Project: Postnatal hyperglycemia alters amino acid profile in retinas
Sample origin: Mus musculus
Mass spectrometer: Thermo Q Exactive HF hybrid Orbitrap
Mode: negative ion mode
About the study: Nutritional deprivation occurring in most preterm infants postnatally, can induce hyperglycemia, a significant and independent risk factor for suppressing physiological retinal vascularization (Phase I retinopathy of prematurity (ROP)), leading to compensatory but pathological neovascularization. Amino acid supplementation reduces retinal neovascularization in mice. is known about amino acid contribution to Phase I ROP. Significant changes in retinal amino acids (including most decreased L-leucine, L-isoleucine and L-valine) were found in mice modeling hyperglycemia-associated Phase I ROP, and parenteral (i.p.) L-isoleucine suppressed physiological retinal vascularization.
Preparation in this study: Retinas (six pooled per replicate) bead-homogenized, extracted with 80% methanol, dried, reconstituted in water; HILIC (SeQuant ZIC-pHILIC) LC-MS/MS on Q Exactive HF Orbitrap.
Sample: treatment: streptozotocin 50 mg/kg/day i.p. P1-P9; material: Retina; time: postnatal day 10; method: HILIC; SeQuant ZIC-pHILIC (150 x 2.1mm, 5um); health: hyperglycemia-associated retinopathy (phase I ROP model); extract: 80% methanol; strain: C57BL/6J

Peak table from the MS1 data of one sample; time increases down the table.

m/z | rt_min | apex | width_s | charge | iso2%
150.5211 | 17.05 | 2.2e4 | 5 | - | -
128.0705 | 17.05 | 1.6e4 | 15 | - | -
93.0177 | 17.07 | 5.5e4 | 17 | - | -
380.0289 | 17.07 | 5.2e4 | 15 | - | -
440.0111 | 17.07 | 3.2e4 | 22 | - | -
190.9721 | 17.07 | 2.6e4 | 18 | - | -
301.9577 | 17.07 | 2.0e4 | 14 | - | -
302.1482 | 17.07 | 1.9e4 | 14 | - | -
723.0437 | 17.07 | 1.7e4 | 18 | - | -
319.9595 | 17.09 | 1.4e5 | 15 | 1 | -
372.0081 | 17.09 | 3.0e4 | 22 | 2 | -
532.5435 | 17.09 | 1.8e4 | 17 | - | -
190.9707 | 17.11 | 2.8e4 | 16 | - | -
91.0052 | 17.11 | 2.0e4 | 29 | - | -
209.0084 | 17.13 | 4.5e4 | 15 | 1 | -
462.0030 | 17.13 | 4.5e4 | 14 | 1 | -
382.9994 | 17.13 | 1.9e4 | 25 | - | -
477.9679 | 17.13 | 1.9e4 | 12 | - | -
386.0080 | 17.15 | 5.5e4 | 28 | 1 | -
401.9727 | 17.15 | 2.4e4 | 28 | - | -
91.0389 | 17.15 | 2.1e4 | 40 | - | -
407.9898 | 17.15 | 1.7e4 | 12 | - | -
92.0242 | 17.18 | 3.1e4 | 150 | - | -
483.9850 | 17.18 | 2.4e4 | 15 | - | -
191.0656 | 17.18 | 2.1e4 | 5 | - | -
94.9958 | 17.20 | 2.4e4 | 8 | - | -
194.9050 | 17.22 | 1.4e5 | 118 | - | -
235.9531 | 17.25 | 9.6e4 | 114 | - | -
175.0239 | 17.25 | 2.0e4 | 145 | - | -
196.9280 | 17.25 | 1.7e4 | 10 | - | -
272.8830 | 17.25 | 1.6e4 | 98 | - | -
216.9183 | 17.27 | 1.7e4 | 119 | - | -
118.9504 | 17.29 | 3.0e4 | 118 | - | -
94.9627 | 17.29 | 2.8e4 | 30 | - | -
313.9308 | 17.29 | 2.3e4 | 108 | - | -
208.9339 | 17.29 | 2.3e4 | 108 | - | -
192.9188 | 17.32 | 5.2e4 | 111 | - | -
180.9511 | 17.36 | 2.0e4 | 119 | - | -
124.0062 | 17.38 | 8.7e4 | 107 | - | -
136.9610 | 17.38 | 2.7e4 | 119 | - | -
